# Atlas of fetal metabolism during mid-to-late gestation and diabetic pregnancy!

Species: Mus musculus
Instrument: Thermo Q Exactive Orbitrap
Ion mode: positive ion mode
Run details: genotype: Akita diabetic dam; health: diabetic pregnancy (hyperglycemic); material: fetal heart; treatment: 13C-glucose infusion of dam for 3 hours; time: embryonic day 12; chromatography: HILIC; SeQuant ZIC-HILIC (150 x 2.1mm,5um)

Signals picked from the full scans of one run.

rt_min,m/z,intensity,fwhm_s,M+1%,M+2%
10.99,185.9898,7.0e3,58,-,-
10.99,300.8902,6.4e3,24,-,-
10.99,208.9339,5.7e3,85,-,-
10.99,183.1375,5.1e3,52,-,-
11.05,142.9477,1.4e5,96,-,-
11.05,128.9533,8.8e4,99,-,-
11.05,202.9210,3.3e4,96,-,-
11.05,203.0059,2.1e4,102,-,-
11.05,262.9059,1.7e4,75,-,-
11.05,186.9113,1.6e4,89,-,-
11.05,223.9535,1.5e4,96,-,-
11.05,222.9201,1.2e4,82,-,-
11.05,376.0161,1.1e4,75,-,-
11.05,268.8924,9.8e3,85,-,-
11.05,242.9060,9.0e3,85,-,-
11.05,175.1436,8.9e3,20,-,-
11.05,234.9172,8.4e3,82,-,-
11.05,284.8875,6.2e3,20,-,-
11.05,340.0275,4.8e3,14,-,-
11.10,306.0742,5.2e4,17,-,-
11.10,256.0580,4.5e4,102,-,-
11.10,306.0918,3.0e4,20,-,-
11.10,218.9834,2.4e4,102,-,-
11.10,328.0561,2.0e4,17,-,-
11.10,120.9721,2.0e4,99,-,-
11.10,133.0912,1.8e4,10,-,-
11.10,213.1199,1.7e4,20,-,-
11.10,134.1172,1.7e4,41,-,-
11.10,147.1680,1.4e4,210,-,-
11.10,133.1135,1.4e4,34,-,-
11.10,328.0735,1.3e4,14,-,-
11.10,238.8977,1.1e4,79,-,-
11.10,260.0095,1.0e4,102,-,-
11.10,402.2251,8.5e3,20,-,-
11.10,190.1433,8.4e3,51,-,-
11.10,145.0967,8.1e3,106,-,-
11.10,226.9035,8.0e3,82,-,-
11.10,206.0546,8.0e3,68,-,-
11.10,342.1685,6.4e3,99,-,-
11.10,336.1917,5.9e3,34,-,-
11.10,272.0319,5.2e3,24,-,-
11.10,194.9967,4.4e3,34,-,-
11.16,133.0917,2.0e4,28,-,-
11.16,133.1015,1.6e4,24,-,-
11.16,253.0961,1.1e4,21,-,-
11.16,185.0891,9.4e3,17,-,-
11.16,133.1036,7.4e3,14,-,-
11.16,369.9990,6.9e3,96,-,-
11.16,198.9049,6.4e3,75,-,-
11.16,128.0816,6.1e3,20,-,-
11.16,211.8479,5.7e3,27,-,-
11.16,139.0750,5.5e3,41,-,-
11.16,154.0858,4.8e3,68,-,-
11.22,155.0786,1.4e5,24,7,-
11.22,344.1836,7.3e4,21,11,-
11.22,177.0605,5.0e4,24,-,-
11.22,424.1004,2.6e4,17,-,-
11.22,134.0940,2.4e4,28,-,-
11.22,217.0528,1.8e4,24,-,-
11.22,171.0525,1.6e4,24,-,-
11.22,275.0366,1.3e4,24,-,-
11.22,464.0793,1.2e4,14,-,-
11.22,252.0622,1.1e4,17,-,-
11.22,195.0585,1.0e4,24,-,-
11.22,70.0657,1.0e4,21,-,-
11.22,297.0185,8.1e3,14,-,-
11.22,177.0860,7.5e3,48,-,-
11.22,179.0099,6.6e3,85,-,-
11.22,235.0508,6.5e3,14,-,-
11.22,198.1483,5.9e3,38,-,-
11.22,196.0925,5.7e3,14,-,-
11.22,227.1381,5.1e3,88,-,-
11.28,163.1072,3.2e4,34,-,-
11.28,446.0822,1.0e4,14,-,-
11.28,204.9221,7.7e3,82,-,-
11.28,206.1387,5.2e3,75,-,-
11.28,155.0698,4.3e3,24,-,-
11.33,146.1647,1.7e5,629,-,-
11.33,168.9455,3.5e4,96,-,-
11.33,133.1379,9.6e3,24,-,-
11.33,135.0801,5.2e3,78,-,-
11.33,143.0699,4.7e3,27,-,-
11.39,201.9722,1.3e4,96,-,-
11.39,225.1224,9.2e3,206,-,-
11.39,226.9356,9.0e3,86,-,-
11.39,198.0066,7.8e3,125,-,-
11.39,205.1177,5.6e3,75,-,-
11.39,104.0424,5.2e3,34,-,-
11.45,311.1986,1.2e4,37,-,-
11.45,314.1780,5.6e3,37,-,-
11.45,286.2002,4.9e3,20,-,-
11.51,185.1279,1.4e5,27,16,-
11.51,212.0903,1.3e5,44,-,-
11.51,215.0756,1.1e4,96,-,-
11.51,83.0859,8.3e3,44,-,-
11.51,221.0164,7.1e3,99,-,-
11.51,218.8946,7.0e3,79,-,-
11.51,150.0262,5.8e3,75,-,-
11.51,101.0598,5.2e3,51,-,-
11.51,87.0556,4.5e3,41,-,-
11.56,273.9589,7.8e3,92,-,-
11.56,246.2420,5.9e3,89,-,-
11.56,231.1427,5.7e3,58,-,-
11.56,274.9930,5.3e3,37,-,-
11.56,104.0822,4.5e3,51,-,-
11.62,598.0657,1.8e5,20,31,21
11.62,603.0215,8.3e4,20,27,21
11.62,405.0078,4.0e4,20,-,-
11.62,604.0858,3.3e4,20,-,-
11.62,625.0037,3.2e4,20,-,-
11.62,601.0757,3.1e4,20,48,29
11.62,212.0327,2.1e4,96,-,-
11.62,422.0341,2.0e4,20,-,-
11.62,274.0559,1.4e4,96,-,-
11.62,609.0416,1.4e4,17,-,-
11.62,606.0316,1.3e4,14,-,-
11.62,136.9494,1.2e4,92,-,-
11.62,581.0387,1.1e4,17,-,-
11.62,228.1697,1.0e4,31,-,-
11.62,340.2215,8.7e3,17,-,-
11.62,342.2007,7.6e3,51,-,-
11.62,163.0748,6.3e3,109,-,-
11.62,204.1590,5.6e3,72,-,-
11.62,152.0701,5.3e3,34,-,-
11.67,212.1300,4.4e4,51,-,-
11.67,162.9285,2.8e4,96,-,-
11.67,122.0061,2.1e4,106,-,-
11.67,356.0045,1.1e4,89,-,-
11.67,281.0862,6.9e3,13,-,-
11.67,274.1750,6.5e3,44,-,-
11.67,118.1002,5.4e3,58,-,-
11.67,104.0743,4.4e3,41,-,-
11.73,164.1276,4.5e4,30,-,-
11.73,372.2146,3.9e4,23,15,-
11.73,183.1097,3.6e4,23,-,-
11.73,205.0919,2.0e4,23,-,-
11.73,212.0186,1.8e4,27,-,-
11.73,166.9744,1.4e4,96,-,-
11.73,174.1595,1.4e4,44,-,-
11.73,243.1569,1.1e4,20,-,-
11.73,219.9824,1.0e4,99,-,-
11.73,299.2570,6.6e3,41,-,-
11.73,277.0938,6.6e3,61,-,-
11.73,220.1322,6.0e3,41,-,-
11.73,118.0818,5.7e3,96,-,-
11.73,195.9821,5.5e3,44,-,-
11.73,255.2310,5.0e3,62,-,-
11.73,156.9803,4.6e3,31,-,-
11.79,261.1200,3.2e4,106,-,-
11.79,290.0334,1.9e4,96,-,-
11.79,297.9593,1.0e4,75,-,-
11.79,405.1978,9.7e3,96,-,-
11.79,162.1253,8.8e3,14,-,-
11.79,184.9195,8.2e3,89,-,-
11.79,161.1350,7.4e3,13,-,-
11.79,106.9716,6.9e3,102,-,-
11.79,331.0009,6.5e3,55,-,-
11.79,171.1200,5.5e3,85,-,-
11.79,111.0805,5.2e3,17,-,-
11.79,221.0733,4.9e3,30,-,-
11.84,254.1602,1.4e4,37,-,-
11.84,296.0502,1.3e4,92,-,-
11.84,178.9856,9.2e3,150,-,-
11.84,196.1172,8.5e3,224,-,-
11.84,284.1956,6.2e3,41,-,-
11.90,203.9551,2.5e4,96,-,-
11.90,118.0722,5.4e3,44,-,-
11.90,104.0590,4.9e3,34,-,-
11.90,279.0923,4.7e3,21,-,-
11.95,184.8885,1.2e4,34,-,-
11.95,487.2111,8.7e3,24,-,-
11.95,200.9675,6.8e3,85,-,-
11.95,139.0750,5.1e3,31,-,-
11.95,218.9477,4.8e3,17,-,-
12.01,325.1591,1.1e5,27,14,-
12.01,347.1409,3.3e4,27,-,-
12.01,197.0080,7.2e3,92,-,-
12.01,203.9331,6.2e3,24,-,-
12.01,140.9711,5.9e3,82,-,-
12.01,141.1269,3.9e3,17,-,-
12.07,162.9065,1.9e4,37,-,-
12.07,369.1225,7.7e3,17,-,-
12.07,244.9320,6.9e3,48,-,-
12.07,184.9655,5.3e3,27,-,-
12.13,246.9211,7.1e3,21,-,-
12.13,266.9139,6.3e3,24,-,-
12.13,198.1484,5.1e3,27,-,-
12.19,203.1497,6.4e3,14,-,-
12.24,212.1759,5.0e4,24,-,-
12.24,212.0089,1.5e4,17,-,-
12.24,230.1966,1.0e4,40,-,-
12.30,84.0808,2.5e4,13,-,-
12.35,231.0684,5.7e4,43,-,-
12.35,229.0733,1.5e4,36,-,-
12.35,262.1426,1.0e4,473,-,-
12.35,385.0274,7.0e3,20,-,-
12.35,206.1019,6.9e3,433,-,-
12.41,147.0643,1.3e5,13,-,-
12.41,147.0873,5.3e4,16,-,-
12.41,209.0742,4.8e4,36,-,-
